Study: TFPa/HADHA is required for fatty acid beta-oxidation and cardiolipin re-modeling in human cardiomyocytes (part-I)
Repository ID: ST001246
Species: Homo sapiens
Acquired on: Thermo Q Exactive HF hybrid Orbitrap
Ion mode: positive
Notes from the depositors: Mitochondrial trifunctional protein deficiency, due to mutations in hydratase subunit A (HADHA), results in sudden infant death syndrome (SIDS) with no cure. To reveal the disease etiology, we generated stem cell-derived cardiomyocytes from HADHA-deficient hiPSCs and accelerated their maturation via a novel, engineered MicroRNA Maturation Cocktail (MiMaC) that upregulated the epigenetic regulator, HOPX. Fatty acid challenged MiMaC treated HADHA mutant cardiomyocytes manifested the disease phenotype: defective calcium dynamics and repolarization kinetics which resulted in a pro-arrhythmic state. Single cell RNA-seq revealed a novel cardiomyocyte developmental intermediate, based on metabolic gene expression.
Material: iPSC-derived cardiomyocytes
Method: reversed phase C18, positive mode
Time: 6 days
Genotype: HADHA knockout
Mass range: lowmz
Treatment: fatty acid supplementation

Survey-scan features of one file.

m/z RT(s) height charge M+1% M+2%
299.3055 148 2.4e6 1 17 -
140.8884 148 1.4e6 - - -
408.2930 148 7.8e5 - - -
226.2164 148 7.2e5 - - -
212.2008 148 6.4e5 - - -
141.1392 148 6.4e5 - - -
280.9819 148 5.0e5 - - -
320.2345 148 4.9e5 - - -
434.2190 148 3.9e5 - - -
170.1538 148 3.8e5 - - -
135.1167 148 2.2e5 - - -
184.1696 148 4.6e5 - - -
366.2316 148 5.4e5 - - -
342.3113 149 2.8e5 - - -
135.0837 151 2.2e5 - - -
480.4048 152 6.3e5 1 30 -
423.4306 152 1.2e6 1 31 -
353.2661 152 5.8e5 1 21 -
224.2006 153 2.0e5 - - -
429.2975 154 2.4e5 1 39 -
135.0837 154 1.9e5 - - -
379.2819 155 4.6e5 - - -
132.1382 157 2.3e5 - - -
135.0838 158 2.1e5 - - -
141.0004 158 2.3e6 - - -
214.0800 158 9.3e5 - - -
198.1766 158 2.5e5 - - -
278.8933 159 2.5e5 - - -
220.9343 159 2.4e5 - - -
414.3213 159 2.2e5 1 30 -
419.2766 159 3.8e5 1 29 -
288.9218 160 1.9e5 - - -
454.3890 161 2.9e5 1 28 -
296.2947 162 5.2e5 1 22 -
347.2481 162 3.6e5 1 27 -
174.1276 162 3.2e5 1 9 -
308.2948 163 4.0e5 - - -
144.9821 163 2.3e5 - - -
379.2818 163 1.2e6 - - -
270.2791 163 5.4e5 1 16 -
520.3685 164 4.5e5 1 49 13
164.9205 164 2.1e5 1 11 -
259.1473 165 3.3e5 - - -
138.0913 165 1.9e5 - - -
163.1328 166 2.6e6 - - -
135.0838 166 2.3e5 - - -
454.3890 167 1.9e6 1 32 5
226.1801 167 6.1e5 1 16 -
270.2426 167 4.8e5 1 16 -
250.1778 167 3.7e5 - - -
228.1958 167 2.4e6 1 14 -
431.3841 167 2.2e6 1 24 4
408.3084 167 1.0e6 1 27 -
473.4313 167 4.2e5 1 30 -
430.3639 167 3.8e5 1 34 -
227.2117 167 1.9e5 - - -
194.1175 168 4.0e5 - - -
211.1935 168 1.9e5 - - -
554.1759 169 1.1e6 1 52 28
371.1010 169 4.3e5 1 30 11
214.1017 169 7.6e5 - - -
367.2817 171 2.2e6 1 24 3
214.0705 171 2.1e5 - - -
163.1328 171 2.7e6 - - -
387.2795 172 2.7e5 1 21 -
129.1022 173 4.9e5 - - -
480.4050 173 3.9e5 1 33 -
296.2948 173 2.6e5 - - -
258.0975 174 2.0e5 - - -
518.3689 175 1.2e6 1 31 6
523.3242 175 5.1e5 1 32 -
546.4004 175 5.0e5 1 31 -
228.1959 176 2.1e6 1 13 -
431.3842 176 1.9e6 1 25 -
244.1908 176 7.7e5 1 15 -
226.1802 176 4.7e5 - - -
328.3210 176 3.8e5 - - -
473.4316 176 3.4e5 1 37 -
270.2427 176 3.4e5 - - -
430.3638 176 3.3e5 1 22 -
250.1779 176 2.5e5 - - -
125.1074 176 2.0e5 - - -
408.3084 177 1.2e6 1 21 -
310.3104 177 3.5e5 1 24 -
492.3469 177 2.0e5 - - -
362.3265 178 2.3e6 1 24 3
711.5749 178 1.2e6 1 47 12
327.2894 178 7.3e5 1 28 -
129.1022 178 5.2e5 1 6 -
435.2694 178 4.3e5 1 23 -
371.2403 178 4.1e5 1 17 -
140.0682 178 3.0e5 - - -
497.2395 178 2.5e5 1 29 -
773.5449 178 2.0e5 1 44 -
383.2559 178 4.5e5 1 29 -
429.2522 178 3.4e5 - - -
139.1230 178 2.1e5 - - -
352.2482 179 2.8e5 1 34 -
337.2712 180 2.3e5 - - -
317.1149 181 3.0e5 - - -
464.3162 181 2.1e5 1 31 -
214.1087 181 1.9e5 - - -
323.1964 182 1.9e5 - - -
339.2869 182 1.2e6 1 21 -
395.2767 182 4.5e5 1 18 -
214.1052 182 3.4e5 - - -
466.4100 182 2.4e5 - - -
623.4523 183 2.7e5 2 56 -
226.9513 183 2.7e5 - - -
381.2828 183 2.1e5 - - -
482.4203 183 1.1e6 1 34 -
216.9227 183 3.3e5 - - -
422.3838 183 3.0e5 - - -
601.4397 183 2.4e5 2 48 -
329.3524 184 5.8e5 - - -
164.9299 184 2.6e5 - - -
579.4265 184 2.4e5 2 74 -
214.0706 184 2.0e5 - - -
589.5639 185 8.6e5 - - -
344.3272 185 3.1e5 - - -
497.3767 185 2.2e5 - - -
325.3211 185 1.3e6 1 22 -
281.1650 185 4.8e5 - - -
344.3522 185 4.7e5 - - -
141.8928 185 4.1e5 - - -
535.4001 185 2.8e5 - - -
141.8963 185 2.4e5 - - -
301.3212 185 2.3e5 - - -
557.4135 185 2.1e5 - - -
328.3321 185 2.0e5 - - -
378.3577 185 2.0e5 - - -
129.1022 186 6.3e5 - - -
537.2092 186 2.3e5 - - -
387.2794 186 5.0e5 - - -
405.3185 186 3.0e5 - - -
140.0681 186 2.9e5 - - -
198.1766 186 2.4e5 - - -
547.2377 186 2.1e5 - - -
489.2798 187 1.6e6 1 28 -
560.4000 187 4.2e5 - - -
432.2378 187 2.2e5 - - -
443.3477 187 1.2e6 1 27 -
236.1675 187 1.1e6 - - -
503.4569 187 7.7e5 1 35 -
265.2525 187 5.7e5 - - -
500.4307 187 4.6e5 1 43 -
483.2626 187 3.6e5 1 20 -
350.2541 187 3.3e5 - - -
551.2505 187 3.0e5 - - -
486.4150 188 5.5e5 1 36 -
447.3469 188 3.4e5 - - -
506.2702 188 3.1e5 - - -
472.3999 188 3.0e5 - - -
541.2484 188 2.6e5 - - -
597.1654 189 1.9e5 - - -
214.0739 190 3.5e5 - - -
332.2924 190 8.0e5 - - -
187.0616 190 5.7e5 - - -
508.4361 190 3.8e5 - - -
355.3683 190 3.4e5 - - -
619.6138 190 3.3e5 - - -
371.3154 190 2.0e5 - - -
226.9513 191 3.3e5 - - -
401.3416 191 2.1e5 - - -
380.2794 191 9.4e5 1 26 -
366.2638 192 1.9e6 - - -
325.2203 192 9.4e5 - - -
352.2483 192 3.7e5 - - -
188.0547 192 3.5e5 - - -
338.2326 192 2.0e5 - - -
362.3418 193 3.8e5 - - -
269.2263 193 1.3e6 1 23 -
489.3127 193 4.3e5 1 31 -
576.4179 193 3.3e5 - - -
534.3710 193 3.1e5 - - -
511.2944 193 2.9e5 - - -
211.1936 193 2.7e5 - - -
298.3105 194 2.5e5 - - -
135.0838 194 3.7e5 - - -
187.0575 194 3.5e5 - - -
382.3012 194 2.5e5 - - -
164.9300 194 2.3e5 - - -
206.8939 194 1.9e5 - - -
420.2898 195 4.7e5 - - -
323.1965 195 2.4e5 - - -
300.1445 196 5.1e5 - - -
216.9227 196 4.5e5 - - -
317.1149 196 3.6e5 1 22 -
164.9205 196 2.1e5 - - -
515.4569 196 1.9e5 - - -
568.3782 197 2.5e5 1 54 -
691.4184 197 2.9e5 - - -
225.2092 197 2.8e5 - - -
198.1767 197 2.6e5 - - -
505.4728 197 1.5e6 1 34 -
435.3216 197 4.0e5 1 33 -
429.2401 197 3.1e5 1 35 -
517.4726 197 2.6e5 1 36 -
628.1947 198 2.7e6 1 53 37
478.3891 198 2.5e6 1 31 5
492.4046 198 9.8e5 1 31 -
129.1022 198 5.2e5 - - -
464.3732 198 2.8e5 - - -
191.0703 198 3.8e5 - - -
484.3548 198 2.5e5 - - -
579.2924 198 2.1e5 - - -
411.2656 199 3.5e5 1 24 -
907.8499 199 1.7e6 - - -
919.3888 199 2.9e5 - - -
910.3592 199 1.9e5 - - -
943.4193 200 2.9e5 - - -
225.5944 200 2.5e6 - - -
904.8677 200 2.3e6 2 79 -
221.3379 200 2.0e6 2 17 -
225.6015 200 1.5e6 - - -
225.8450 200 1.5e6 - - -
893.8814 200 1.2e6 2 112 -
929.4052 200 1.2e6 - - -
221.5886 200 1.1e6 - - -
221.3448 200 1.1e6 - - -
225.8521 200 8.8e5 - - -
903.2910 200 8.4e5 - - -
1000.5029 200 6.7e5 - - -
221.5956 200 6.2e5 - - -
916.4101 200 4.4e5 2 97 -
870.3453 200 4.1e5 - - -
944.4383 200 3.4e5 1 80 -
958.4570 201 1.1e6 1 55 -
808.3277 201 2.7e5 - - -
547.4582 201 8.5e5 - - -
907.8511 202 1.5e6 1 33 -
965.3070 202 3.7e5 - - -
918.8868 202 2.7e5 - - -
304.2095 202 2.6e5 - - -
135.0838 202 4.2e5 - - -
703.5082 202 2.2e5 2 130 -
681.4948 203 4.0e5 2 65 -
317.1149 203 2.5e5 - - -
659.4815 203 6.0e5 2 81 -
490.4253 204 6.7e5 1 25 -
637.9695 204 3.9e5 2 50 -
142.0039 204 2.0e5 - - -
167.0338 205 1.6e6 1 5 -
798.5877 205 9.0e5 1 56 -
214.1017 205 7.9e5 - - -
121.0284 205 7.5e5 - - -
615.4551 205 6.3e5 2 56 -
261.1484 205 5.7e5 - - -
471.2250 205 5.6e5 1 16 35
124.0870 205 3.8e5 - - -
422.3263 205 3.5e5 - - -
505.4723 205 2.9e5 - - -
481.2531 205 2.7e5 - - -
190.0498 205 2.3e5 - - -
464.3733 205 2.5e6 1 30 -
429.2401 205 2.1e6 1 32 -
503.4570 205 1.3e6 1 37 -
450.3576 205 1.2e6 1 30 -
209.0808 205 1.0e6 - - -
691.4184 206 1.2e6 1 45 6
454.2928 206 9.1e5 1 27 -
191.0703 206 7.5e5 1 11 -
593.4414 206 6.8e5 2 89 -
312.3259 206 4.2e5 - - -
195.1573 206 2.9e5 - - -
198.1766 206 2.6e5 - - -
449.3371 206 2.2e5 - - -
371.3154 206 1.0e6 1 34 -
388.3422 206 3.3e5 - - -
571.4289 207 6.5e5 2 80 -
416.3731 207 3.8e5 - - -
125.1074 207 2.8e5 - - -
636.4598 207 2.0e6 1 39 -
368.4250 207 9.1e5 1 29 -
549.4158 207 7.2e5 2 57 -
568.1916 207 5.8e5 1 58 -
484.4359 207 5.3e5 1 32 -
425.4464 207 3.6e5 - - -
350.3416 207 2.2e5 - - -
527.4027 208 5.9e5 2 66 -
441.3336 208 5.6e5 1 32 -
130.1612 208 3.7e5 - - -
164.9299 208 2.4e5 - - -
899.3831 208 1.9e5 - - -
395.3132 209 3.4e5 1 23 -
510.4517 209 6.2e5 1 33 -
505.3894 209 3.7e5 2 48 -
531.4884 210 3.8e5 1 37 -
483.3771 210 2.8e5 2 54 -
409.3786 211 3.4e5 - - -
461.3628 212 6.8e5 1 27 -
548.4669 212 2.7e5 1 41 -
135.0837 213 3.9e5 - - -
517.4727 213 2.1e6 1 36 -
364.3573 213 1.2e6 1 27 -
226.2166 213 1.9e5 - - -
367.3182 213 5.8e5 1 30 -
216.9227 213 4.9e5 - - -
381.2978 213 4.1e5 - - -
317.1148 213 3.7e5 - - -
505.4727 213 2.2e5 - - -
571.3966 214 2.2e5 - - -
211.1935 214 3.4e5 - - -
225.2092 214 2.2e5 - - -
130.1613 215 3.1e5 - - -
684.4966 216 1.1e6 1 46 11
810.5285 216 3.2e5 1 58 -
815.4829 216 2.7e5 1 51 -
519.4886 217 6.7e5 1 36 -
334.3078 217 4.0e5 - - -
455.4094 217 2.1e5 - - -
129.1022 217 5.8e5 - - -
706.4783 217 2.6e5 - - -
350.2542 217 2.6e5 - - -
279.1769 217 1.9e5 - - -
196.1802 217 1.9e5 - - -
156.1131 217 1.3e6 - - -
236.1676 217 1.1e6 1 12 -
371.2403 217 3.7e5 1 28 -
360.3236 218 9.4e5 1 27 -
140.0682 218 4.7e5 - - -
164.9205 218 2.7e5 - - -
432.2380 218 2.0e5 - - -
791.4824 218 1.9e5 - - -
476.3290 218 4.9e5 1 41 -
640.4335 218 3.7e5 1 38 13
546.4072 218 3.2e5 - - -
459.3023 218 3.0e5 - - -
382.3791 218 2.5e5 1 34 -
660.4964 219 3.6e5 1 38 10
383.3996 219 2.6e5 1 16 -
774.5637 219 2.4e5 1 36 -
226.9513 219 3.7e5 - - -
518.4762 220 2.6e5 - - -
214.0703 220 2.1e5 - - -
702.2136 220 1.5e6 1 59 47
135.0838 220 3.9e5 - - -
461.3624 221 1.9e6 1 38 -
548.4675 221 1.3e6 1 37 -
506.4205 221 1.2e6 1 31 3
533.5042 221 7.9e5 1 31 -
483.3445 221 6.4e5 1 42 -
562.4830 221 4.5e5 1 33 -
786.5271 221 2.2e5 1 56 -
236.0730 222 7.0e5 - - -
472.1126 222 4.9e5 - - -
259.1473 222 2.1e5 - - -
471.1051 222 3.5e5 - - -
474.1100 222 2.8e5 - - -
473.1016 222 2.1e5 - - -
517.4726 223 6.5e5 - - -
429.2401 223 2.7e5 1 27 -
131.1626 223 1.7e6 - - -
211.1934 223 3.3e5 - - -
225.2092 223 3.0e5 - - -
691.4180 223 2.5e5 1 43 -
130.1614 224 3.5e5 - - -
463.3779 224 1.9e5 - - -
901.3450 225 1.3e6 1 57 21
918.3716 225 1.3e6 1 53 19
923.3271 225 9.2e5 1 59 22
946.4028 225 8.5e5 1 58 17
988.4498 225 6.5e5 1 73 38
1002.4661 225 3.5e5 1 65 -
837.5467 225 2.4e5 1 40 -
198.1766 227 2.2e5 - - -
131.1623 227 1.6e6 - - -
836.5438 227 4.2e5 - - -
419.3153 228 2.3e6 1 30 5
441.2973 228 1.3e6 1 30 6
575.4898 228 6.5e5 1 43 -
465.3766 228 3.9e5 - - -
841.4987 228 3.3e5 1 44 -
645.5681 228 2.9e5 1 45 -
789.4655 229 2.4e5 1 38 -
767.4830 229 4.5e5 1 38 -
464.3731 229 1.2e6 - - -
545.5041 229 6.8e5 1 36 -
762.5277 229 4.7e5 1 42 -
311.2580 229 4.1e5 1 22 -
745.5010 229 3.2e5 - - -
520.4360 229 2.7e5 - - -
812.5436 230 2.7e6 1 50 15
361.2735 230 1.5e6 1 24 -
839.4809 230 9.8e5 1 47 -
795.5134 230 9.3e5 1 45 11
496.3994 230 3.0e5 1 14 -
777.5064 230 2.5e5 1 54 -
553.4072 230 2.2e5 - - -
897.4383 230 2.1e5 1 68 45
817.4990 230 1.7e6 1 51 12
719.5692 230 2.3e5 - - -
582.3940 231 3.1e5 1 61 -
124.0870 231 3.6e5 - - -
531.4882 232 8.4e5 1 43 -
533.5042 232 2.6e5 1 45 -
258.0975 232 2.4e5 - - -
131.1623 233 1.6e6 - - -
815.4810 233 1.4e6 1 42 -
838.5590 233 6.4e5 1 40 -
